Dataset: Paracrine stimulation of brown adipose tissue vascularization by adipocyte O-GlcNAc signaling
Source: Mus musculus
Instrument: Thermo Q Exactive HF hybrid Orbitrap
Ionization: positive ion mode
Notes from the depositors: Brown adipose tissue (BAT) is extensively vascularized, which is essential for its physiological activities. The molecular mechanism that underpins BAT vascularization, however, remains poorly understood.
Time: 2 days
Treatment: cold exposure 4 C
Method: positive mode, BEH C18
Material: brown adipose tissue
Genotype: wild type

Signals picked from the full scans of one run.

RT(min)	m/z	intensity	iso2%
2.64	439.5972	6.8e5	-
2.65	131.0493	2.9e6	-
2.65	114.0728	4.7e5	-
2.66	127.1045	3.3e6	3
2.66	167.0838	1.6e6	-
2.66	107.0493	1.5e6	-
2.66	188.0685	1.4e6	-
2.66	267.0976	1.1e6	-
2.66	176.1136	7.1e5	-
2.66	173.1100	6.3e5	-
2.66	331.1652	4.1e5	-
2.67	111.0812	3.1e6	-
2.67	149.0599	2.6e6	-
2.67	140.0795	1.2e6	-
2.67	158.0901	9.2e5	-
2.67	91.0543	7.2e5	-
2.67	197.0987	5.3e5	-
2.67	77.0385	3.3e5	-
2.68	73.0649	1.0e6	-
2.69	166.0936	5.4e5	-
2.70	143.9592	1.5e6	-
2.71	127.0504	6.1e5	-
2.71	247.1290	5.0e5	-
2.71	327.0595	4.1e5	-
2.72	98.9843	1.6e6	-
2.73	113.9639	2.0e6	-
2.73	350.1017	4.2e5	-
2.73	232.1545	3.4e5	-
2.74	149.9612	2.5e6	-
2.74	128.9509	1.7e6	-
2.76	118.0864	3.1e6	-
2.77	159.9694	1.6e6	-
2.77	307.0792	1.0e6	-
2.78	299.0818	3.5e6	-
2.79	219.1341	7.2e5	-
2.79	194.0484	6.0e5	-
2.80	478.1082	3.5e5	-
2.82	189.1236	1.1e6	-
2.84	98.9843	1.5e6	-
2.84	304.1502	3.6e5	-
2.85	159.9694	1.7e6	-
2.85	328.1389	3.9e5	-
2.86	318.1910	7.3e5	-
2.88	128.9509	1.6e6	-
2.91	141.9588	4.9e6	-
2.91	394.1278	6.2e5	-
2.92	223.1079	1.3e6	-
2.92	298.1284	5.7e5	-
2.93	247.1289	2.3e6	-
2.93	101.0599	3.7e5	-
2.95	203.1393	5.9e5	-
2.96	143.9592	1.4e6	-
2.97	115.0391	8.4e5	-
2.97	155.0317	3.9e5	-
2.97	115.0755	3.8e5	-
2.99	189.1236	1.5e6	-
3.01	233.1497	4.3e5	-
3.04	141.9588	4.9e6	-
3.04	143.9592	1.5e6	-
3.04	260.1493	4.7e5	-
3.04	300.0842	3.6e5	-
3.05	242.1000	4.2e6	-
3.05	319.0348	7.6e5	-
3.05	261.1445	6.5e5	-
3.05	202.1077	6.1e5	-
3.05	305.0555	4.8e5	-
3.08	217.1048	3.7e5	-
3.09	98.9843	1.3e6	-
3.12	201.1236	3.7e5	-
3.13	116.9721	1.2e6	-
3.13	222.1126	3.6e5	-
3.14	161.9698	9.4e5	-
3.16	252.0727	1.1e6	-
3.16	276.1805	9.2e5	-
3.16	140.9619	6.1e5	-
3.17	167.9718	4.1e5	-
3.18	149.9612	2.8e6	-
3.22	132.9584	1.4e6	-
3.22	73.0649	1.0e6	-
3.22	150.0853	7.5e5	-
3.22	149.0028	5.2e5	-
3.22	139.0868	5.2e5	-
3.22	218.1389	4.9e5	-
3.22	122.0901	3.9e5	-
3.22	418.6946	3.3e5	-
3.23	84.9598	2.6e6	-
3.23	143.9592	2.0e6	-
3.23	148.1060	6.0e5	-
3.24	98.9843	1.1e6	-
3.24	125.9864	4.9e5	-
3.25	419.2497	2.8e6	4
3.25	150.0853	2.5e6	5
3.25	135.0966	1.8e6	-
3.25	163.1170	1.5e6	25
3.25	151.0916	1.2e6	-
3.25	229.1547	1.2e6	-
3.25	260.1492	8.4e5	-
3.25	232.1106	7.4e5	-
3.25	123.0966	5.6e5	-
3.25	149.1123	5.6e5	-
